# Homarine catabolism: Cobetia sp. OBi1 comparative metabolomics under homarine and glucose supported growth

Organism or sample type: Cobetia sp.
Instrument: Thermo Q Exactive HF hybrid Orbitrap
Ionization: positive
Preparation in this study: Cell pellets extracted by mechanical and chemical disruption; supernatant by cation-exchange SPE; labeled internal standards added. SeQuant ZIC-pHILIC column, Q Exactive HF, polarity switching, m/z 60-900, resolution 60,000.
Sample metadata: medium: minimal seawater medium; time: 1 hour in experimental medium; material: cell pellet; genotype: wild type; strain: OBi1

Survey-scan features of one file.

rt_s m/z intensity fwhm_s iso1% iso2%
240 193.095 8.2e3 10 - -
241 228.232 8.4e3 14 - -
242 123.080 1.6e4 20 - -
242 150.078 1.5e4 27 - -
242 129.066 8.8e3 13 - -
242 441.030 8.5e3 28 - -
242 158.097 8.5e3 9 - -
242 139.076 8.5e3 15 - -
242 346.223 8.0e3 20 - -
243 242.100 3.2e4 27 - -
243 368.098 1.7e4 55 - -
243 443.032 1.1e4 103 - -
243 336.326 9.4e3 10 - -
243 355.103 8.2e3 9 - -
243 90.111 7.9e3 12 - -
244 202.217 1.7e4 32 - -
244 211.108 9.7e3 28 - -
244 126.128 8.7e3 26 - -
244 129.139 8.4e3 8 - -
244 306.191 8.4e3 35 - -
244 139.087 8.4e3 8 - -
245 304.176 8.8e3 13 - -
245 526.432 8.4e3 31 - -
246 85.040 9.8e3 36 - -
246 86.084 8.6e3 15 - -
247 115.076 8.1e3 43 - -
248 186.186 9.7e3 71 - -
249 123.081 1.8e4 10 - -
249 312.230 1.0e4 48 - -
249 475.298 9.6e3 101 - -
249 290.196 9.1e3 5 - -
249 132.965 8.6e3 7 - -
249 324.846 8.3e3 6 - -
250 156.139 1.1e4 56 - -
251 126.103 1.1e4 37 - -
251 128.144 1.1e4 39 - -
251 237.946 7.9e3 59 - -
252 81.045 7.2e4 210 - -
252 133.064 2.3e4 94 - -
252 357.099 1.3e4 72 - -
252 408.369 1.1e4 11 - -
252 108.058 9.1e3 22 - -
252 339.088 8.4e3 34 - -
253 228.135 1.2e4 26 - -
253 150.027 1.0e4 33 - -
254 100.040 1.1e4 60 - -
254 429.016 9.8e3 24 - -
256 493.328 1.1e4 123 - -
256 188.958 9.4e3 7 - -
257 148.994 1.3e4 29 - -
257 482.406 1.0e4 26 - -
257 180.109 9.7e3 19 - -
257 107.071 9.3e3 19 - -
258 107.967 4.9e4 32 - -
258 161.096 1.7e4 76 - -
258 475.298 1.1e4 19 - -
258 139.095 1.0e4 58 - -
259 319.055 1.6e4 36 - -
259 336.327 8.2e3 12 - -
260 663.454 9.4e3 20 - -
260 372.961 8.7e3 11 - -
260 85.068 8.0e3 19 - -
261 439.102 1.0e4 35 - -
261 182.109 1.0e4 7 - -
261 68.050 1.0e4 23 - -
261 123.041 8.7e3 16 - -
261 124.040 8.7e3 6 - -
261 192.945 8.4e3 11 - -
262 106.053 5.0e4 330 - -
262 377.146 2.6e4 28 - -
262 318.191 1.2e4 13 - -
262 86.084 9.5e3 5 - -
262 400.245 8.2e3 6 - -
263 124.087 7.1e4 50 - -
263 192.069 3.5e4 18 - -
263 384.157 3.1e4 31 - -
263 60.058 2.7e4 14 - -
263 123.081 2.1e4 14 - -
263 226.160 2.0e4 30 - -
263 123.941 1.9e4 13 - -
263 279.019 1.5e4 109 - -
263 445.166 9.1e3 12 - -
264 247.167 2.3e4 34 - -
264 100.051 1.1e4 17 - -
264 211.108 9.5e3 13 - -
264 304.176 7.8e3 9 - -
265 180.102 1.0e4 29 - -
265 139.087 9.0e3 15 - -
265 186.222 8.6e3 18 - -
266 181.102 5.2e4 34 - -
266 681.484 1.4e4 44 - -
266 227.030 1.1e4 45 - -
266 209.013 8.9e3 18 - -
267 91.030 6.2e4 551 - -
267 128.071 4.3e4 95 - -
267 217.119 3.8e4 34 - -
267 220.170 1.3e4 130 - -
267 371.327 1.0e4 13 - -
267 226.211 9.5e3 46 - -
267 105.070 8.2e3 10 - -
267 150.027 7.8e3 10 - -
268 405.136 2.0e4 28 - -
268 269.249 1.6e4 37 - -
268 354.940 1.2e4 116 - -
268 135.048 1.1e4 11 - -
268 210.059 1.0e4 58 - -
268 536.166 9.9e3 11 - -
268 424.364 9.0e3 5 - -
268 229.200 8.9e3 7 - -
269 68.050 1.2e4 41 - -
269 185.185 1.1e4 10 - -
269 241.004 9.5e3 23 - -
269 245.096 9.3e3 82 - -
269 117.111 9.0e3 20 - -
269 124.040 8.0e3 9 - -
269 605.154 7.8e3 8 - -
270 313.144 2.3e4 122 - -
270 123.080 1.6e4 12 - -
270 202.108 1.2e4 67 - -
270 126.128 9.9e3 15 - -
271 162.076 6.6e4 60 - -
271 290.269 5.6e4 200 - -
271 170.060 4.1e4 18 - -
271 84.045 1.8e4 105 - -
271 346.082 1.8e4 30 - -
271 120.102 1.5e4 13 - -
271 262.238 1.4e4 46 - -
271 188.958 1.4e4 19 - -
271 239.150 1.1e4 7 - -
271 385.158 1.1e4 17 - -
271 234.919 1.0e4 14 - -
271 621.034 8.6e3 5 - -
271 181.170 8.4e3 10 - -
272 140.011 1.3e4 238 - -
272 581.123 1.1e4 9 - -
272 443.032 9.5e3 15 - -
272 422.494 8.5e3 15 - -
273 112.087 4.7e4 89 - -
273 122.072 3.0e4 39 - -
273 126.066 1.4e4 7 - -
273 154.098 1.3e4 8 - -
273 208.181 1.0e4 15 - -
274 721.507 1.2e4 12 - -
274 332.186 1.1e4 137 - -
275 135.097 8.2e4 39 13 -
275 388.212 2.0e4 47 - -
275 136.103 1.9e4 38 - -
275 178.073 1.5e4 19 - -
275 216.067 1.3e4 7 - -
275 316.321 1.2e4 40 - -
275 442.869 1.1e4 56 - -
275 268.429 9.6e3 6 - -
275 123.100 9.5e3 16 - -
276 266.966 1.6e4 40 - -
276 176.140 1.2e4 12 - -
276 187.144 1.2e4 14 - -
276 150.027 1.0e4 5 - -
277 271.112 2.4e4 30 - -
277 540.067 2.4e4 40 - -
277 134.090 2.0e4 36 - -
277 85.068 1.0e4 11 - -
277 234.186 1.0e4 11 - -
277 90.111 9.9e3 27 - -
278 60.058 3.4e4 19 - -
278 67.042 1.4e4 53 - -
278 128.107 1.2e4 12 - -
278 142.117 1.2e4 14 - -
278 99.100 9.8e3 14 - -
278 790.167 9.1e3 13 - -
279 84.058 6.5e4 325 - -
279 568.128 3.7e4 35 - -
279 576.138 2.7e4 34 - -
279 372.078 2.0e4 31 - -
279 151.087 1.4e4 10 - -
279 205.082 1.4e4 51 - -
279 182.191 1.1e4 40 - -
279 153.102 9.2e3 8 - -
279 215.088 9.0e3 10 - -
279 108.058 8.9e3 14 - -
280 370.963 1.9e4 72 - -
280 785.182 1.8e4 13 - -
280 528.032 1.4e4 11 - -
280 169.097 1.1e4 16 - -
280 63.064 1.1e4 17 - -
280 150.092 1.0e4 12 - -
280 180.102 1.0e4 11 - -
280 105.070 9.5e3 8 - -
281 91.055 4.7e4 43 - -
281 288.290 2.5e4 179 - -
281 452.395 1.1e4 8 - -
281 153.091 9.2e3 11 - -
282 177.089 4.6e4 22 - -
282 523.071 2.6e4 38 - -
282 450.056 2.5e4 21 - -
282 438.379 2.3e4 16 - -
282 265.104 1.8e4 41 - -
282 399.972 1.6e4 50 - -
282 681.484 1.4e4 42 - -
282 154.086 1.3e4 80 - -
282 448.364 1.3e4 21 - -
282 190.958 1.1e4 36 - -
282 142.086 1.0e4 9 - -
282 484.178 4.2e4 28 - -
282 472.038 2.4e4 21 - -
282 123.024 1.8e4 35 - -
282 310.045 1.6e4 73 - -
282 117.066 1.3e4 136 - -
282 136.022 1.2e4 41 - -
282 122.088 9.7e3 8 - -
283 140.050 4.1e4 33 - -
283 123.081 2.1e4 11 - -
283 318.301 1.7e4 36 - -
283 447.348 1.3e4 7 - -
283 164.050 1.0e4 23 - -
283 136.475 1.0e4 11 - -
283 244.192 9.9e3 6 - -
283 182.118 9.4e3 6 - -
284 149.060 3.4e4 27 - -
284 360.181 1.3e4 65 - -
284 102.047 1.2e4 9 - -
284 183.149 1.2e4 179 - -
284 100.040 1.1e4 11 - -
285 221.122 2.7e4 61 - -
285 128.082 2.5e4 17 - -
285 104.058 2.4e4 18 - -
285 171.138 2.0e4 48 - -
285 461.182 1.9e4 22 - -
285 256.166 1.9e4 37 - -
285 207.113 1.8e4 16 - -
285 131.163 1.6e4 100 - -
285 151.092 1.4e4 34 - -
285 198.124 1.4e4 34 - -
285 244.064 1.3e4 9 - -
285 145.097 1.2e4 18 - -
285 165.114 1.2e4 76 - -
285 158.044 8.4e3 19 - -
286 227.027 1.9e4 24 - -
286 128.144 1.2e4 5 - -
286 185.185 1.2e4 12 - -
286 371.327 1.1e4 10 - -
286 148.097 9.1e3 15 - -
286 65.027 8.8e3 13 - -
287 84.056 4.7e4 23 - -
287 60.058 3.3e4 25 - -
287 136.476 2.3e4 13 - -
287 212.074 2.0e4 5 - -
287 127.125 1.8e4 25 - -
287 226.211 1.6e4 34 - -
287 473.397 1.5e4 16 - -
287 98.061 1.3e4 36 - -
288 96.056 4.1e4 16 - -
288 210.051 4.0e4 23 - -
288 107.050 3.7e4 26 - -
288 343.296 3.1e4 159 - -
288 106.066 2.1e4 15 - -
288 135.650 2.1e4 20 - -
288 241.009 1.6e4 15 - -
288 218.212 1.5e4 37 - -
288 95.050 1.4e4 20 - -
288 482.406 1.3e4 21 - -
288 145.979 1.3e4 35 - -
288 115.076 9.1e3 9 - -
288 82.066 8.9e3 12 - -
289 109.051 4.1e4 30 - -
289 347.150 3.6e4 25 - -
289 131.049 2.7e4 28 - -
289 123.056 2.1e4 36 - -
289 132.056 1.9e4 33 - -
289 195.088 1.5e4 70 - -
289 151.087 1.4e4 12 - -
289 156.139 1.3e4 35 - -
289 123.100 1.3e4 9 - -
289 134.097 1.2e4 37 - -
289 135.067 1.2e4 16 - -
289 213.094 1.2e4 23 - -
289 526.432 1.1e4 12 - -
289 336.327 9.3e3 9 - -
290 190.087 2.2e4 27 - -
290 332.186 1.3e4 11 - -
290 86.084 1.2e4 21 - -
291 198.149 1.5e4 25 - -
291 126.092 1.2e4 44 - -
292 349.145 2.6e4 17 - -
292 82.053 2.6e4 175 - -
292 94.041 2.1e4 35 - -
292 339.921 2.1e4 31 - -
292 374.194 1.8e4 18 - -
292 135.945 1.2e4 20 - -
292 135.054 1.2e4 9 - -
292 85.040 1.2e4 40 - -
292 234.919 1.1e4 29 - -
292 140.011 1.1e4 8 - -
292 100.051 9.8e3 31 - -
292 142.086 8.8e3 18 - -
293 139.098 7.4e4 10 - -
293 128.131 6.9e4 25 - -
293 521.098 5.8e4 18 - -
293 444.096 4.3e4 24 - -
293 416.067 3.1e4 33 - -
293 275.278 2.6e4 169 - -
293 258.117 2.1e4 31 - -
293 272.259 1.4e4 32 - -
293 220.170 1.4e4 33 - -
293 113.046 1.3e4 45 - -
293 297.193 9.1e3 11 - -
293 187.144 7.8e3 6 - -
294 227.024 1.6e4 17 - -
294 117.111 1.1e4 35 - -
294 421.140 8.2e3 9 - -
295 653.139 2.0e4 22 - -
295 136.179 1.6e4 19 - -
295 121.078 1.2e4 10 - -
295 279.095 1.1e4 15 - -
295 243.207 1.1e4 35 - -
296 102.067 1.9e4 39 - -
296 459.132 1.4e4 19 - -
296 444.867 1.1e4 15 - -
296 90.056 9.3e3 34 - -
296 522.100 8.5e3 5 - -
296 490.989 7.9e3 5 - -
297 139.098 8.4e4 7 13 -
297 239.011 3.3e4 23 - -
297 186.186 2.0e4 27 - -
297 294.952 2.0e4 71 - -
297 123.081 1.3e4 10 - -
297 339.088 1.3e4 36 - -
297 218.212 1.2e4 12 - -
297 164.136 1.0e4 9 - -
297 160.153 9.4e3 8 - -
297 362.217 8.1e3 8 - -
298 420.333 3.1e4 210 - -
298 488.991 1.2e4 21 - -
298 245.096 1.1e4 7 - -
298 228.232 9.2e3 7 - -
298 384.359 8.6e3 10 - -
299 179.064 1.1e4 27 - -
299 150.027 9.6e3 20 - -
299 473.266 8.7e3 10 - -
300 397.974 3.1e4 202 - -
300 168.123 1.2e4 40 - -
300 85.068 9.6e3 15 - -
300 128.107 8.4e3 22 - -
301 411.990 7.6e4 315 - -
301 126.067 2.0e4 28 - -
301 473.111 1.9e4 23 - -
301 123.081 1.9e4 22 - -
301 258.280 1.4e4 39 - -
301 439.102 1.4e4 34 - -
301 493.328 1.3e4 37 - -
301 126.103 1.1e4 23 - -
301 377.005 1.0e4 9 - -
301 107.071 9.6e3 21 - -
301 130.123 8.5e3 7 - -
301 168.094 8.4e3 9 - -
301 171.186 8.2e3 10 - -
302 251.992 3.3e4 249 - -
302 169.097 1.3e4 28 - -
302 721.508 1.2e4 11 - -
302 128.144 1.0e4 13 - -
302 318.192 1.0e4 14 - -
302 234.186 8.1e3 24 - -
303 139.098 5.8e4 7 - -
303 158.097 1.0e4 12 - -
304 129.066 3.2e4 26 - -
304 156.991 9.9e3 10 - -
304 139.087 9.4e3 11 - -
305 123.100 1.0e4 21 - -
307 223.977 3.5e4 238 - -
307 382.131 2.6e4 39 - -
307 114.067 1.5e4 39 - -
307 100.040 1.3e4 22 - -
307 185.184 1.0e4 5 - -
307 183.150 9.9e3 27 - -
307 384.146 8.3e3 9 - -
307 364.234 8.1e3 8 - -
307 371.327 8.1e3 26 - -
307 334.223 7.8e3 10 - -
308 190.958 1.0e4 27 - -
308 206.040 9.7e3 47 - -
308 107.046 8.4e3 14 - -
308 526.432 7.9e3 17 - -
309 112.113 8.3e3 16 - -
309 165.114 8.3e3 16 - -
310 285.201 1.6e4 42 - -
310 447.347 1.3e4 26 - -
310 310.926 9.1e3 8 - -
311 257.153 1.9e4 27 - -
311 154.123 1.0e4 18 - -
311 244.191 8.8e3 4 - -
311 145.097 8.3e3 17 - -
311 256.264 8.1e3 9 - -
314 117.066 1.9e4 14 - -
314 100.051 1.1e4 12 - -
315 146.118 2.0e4 24 - -
315 442.869 1.2e4 31 - -
315 94.046 1.1e4 9 - -
315 135.048 1.1e4 19 - -
315 312.911 1.0e4 11 - -
315 318.192 1.0e4 6 - -
315 266.008 8.7e3 11 - -
